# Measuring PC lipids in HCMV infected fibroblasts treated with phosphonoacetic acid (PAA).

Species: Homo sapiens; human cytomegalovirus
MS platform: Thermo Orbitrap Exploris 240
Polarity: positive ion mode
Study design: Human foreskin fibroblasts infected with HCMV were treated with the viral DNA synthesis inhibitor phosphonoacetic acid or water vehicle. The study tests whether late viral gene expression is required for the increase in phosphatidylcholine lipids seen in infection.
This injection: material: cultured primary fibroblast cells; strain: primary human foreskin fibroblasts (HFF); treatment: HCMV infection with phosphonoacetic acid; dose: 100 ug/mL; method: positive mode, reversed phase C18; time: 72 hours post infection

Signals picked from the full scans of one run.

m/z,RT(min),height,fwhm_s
228.2321,26.63,2.1e5,27
205.0859,26.63,1.7e5,27
892.5418,26.63,1.6e5,11
936.5679,26.63,1.2e5,11
249.1849,26.63,8.8e4,24
371.1626,26.63,7.8e4,11
206.1903,26.63,6.1e4,11
551.3451,26.65,9.1e4,13
486.3557,26.65,7.4e4,13
804.4891,26.66,1.6e5,12
661.4113,26.66,7.1e4,9
557.4456,26.66,6.3e4,13
296.2219,26.66,6.2e4,21
760.4630,26.68,1.4e5,14
573.3579,26.68,9.4e4,7
515.4238,26.68,8.8e4,14
297.0826,26.68,6.1e4,10
225.1961,26.70,4.8e5,89
399.2507,26.70,1.4e5,14
595.3714,26.70,1.3e5,9
402.3578,26.70,1.2e5,9
617.3846,26.70,1.0e5,8
279.0933,26.70,7.0e4,17
327.2714,26.70,6.6e4,8
335.1252,26.70,6.6e4,15
444.3323,26.70,6.2e4,7
313.1434,26.71,3.8e5,22
403.2326,26.71,3.5e5,21
760.5832,26.71,2.1e5,9
468.3893,26.71,1.9e5,22
372.2170,26.71,1.7e5,16
702.5360,26.71,1.5e5,13
672.4105,26.71,1.3e5,5
732.5518,26.71,1.3e5,12
716.4367,26.71,1.2e5,17
500.3710,26.71,1.1e5,7
491.3406,26.71,1.0e5,8
590.4264,26.71,9.8e4,13
634.4522,26.71,9.5e4,7
654.3136,26.71,8.7e4,16
688.5208,26.71,8.0e4,11
425.2146,26.73,2.3e5,16
1040.6316,26.73,2.0e5,6
310.2311,26.73,1.9e5,51
864.5257,26.73,1.8e5,12
644.4943,26.73,1.5e5,12
600.4678,26.73,1.4e5,13
386.2328,26.73,1.4e5,14
544.1375,26.73,1.2e5,13
289.2096,26.73,1.1e5,14
505.3563,26.73,1.1e5,8
400.2480,26.73,1.1e5,19
1084.6568,26.73,1.0e5,10
297.2189,26.73,9.0e4,13
446.8876,26.73,7.4e4,10
361.2220,26.73,7.1e4,12
563.4051,26.74,2.8e5,12
556.4415,26.74,2.1e5,17
908.5518,26.74,1.7e5,14
820.4993,26.74,1.6e5,12
996.6043,26.74,1.2e5,12
273.1849,26.74,1.1e5,8
295.1904,26.74,9.4e4,12
687.2014,26.74,8.4e4,54
490.3372,26.76,2.3e5,18
952.5783,26.76,2.0e5,12
546.3993,26.76,8.9e4,8
336.3264,26.76,7.1e4,5
570.4573,26.78,3.5e5,15
614.4837,26.78,3.1e5,16
534.3705,26.78,2.3e5,10
428.3370,26.78,1.7e5,13
476.3217,26.78,1.4e5,18
776.4728,26.78,1.3e5,14
649.5068,26.78,1.3e5,10
746.5620,26.78,1.1e5,11
762.2185,26.78,7.1e4,20
504.3530,26.79,3.7e5,15
512.4153,26.79,2.4e5,14
658.5097,26.79,2.3e5,17
329.1595,26.79,1.5e5,19
562.4016,26.81,6.3e5,11
462.3060,26.81,2.7e5,15
677.5376,26.81,2.1e5,8
777.4763,26.81,1.1e5,10
248.0254,26.81,8.0e4,25
482.4049,26.83,4.6e5,16
663.5221,26.83,2.3e5,12
548.3859,26.83,1.8e5,13
497.2789,26.83,1.4e5,10
571.4607,26.83,1.3e5,13
675.1473,26.83,1.2e5,15
732.4470,26.83,1.2e5,13
672.5256,26.83,1.2e5,14
526.4311,26.84,4.1e5,16
317.2409,26.84,2.9e5,44
475.2972,26.84,1.8e5,13
492.1660,26.84,1.2e5,23
549.3893,26.84,1.2e5,10
821.5025,26.84,1.2e5,13
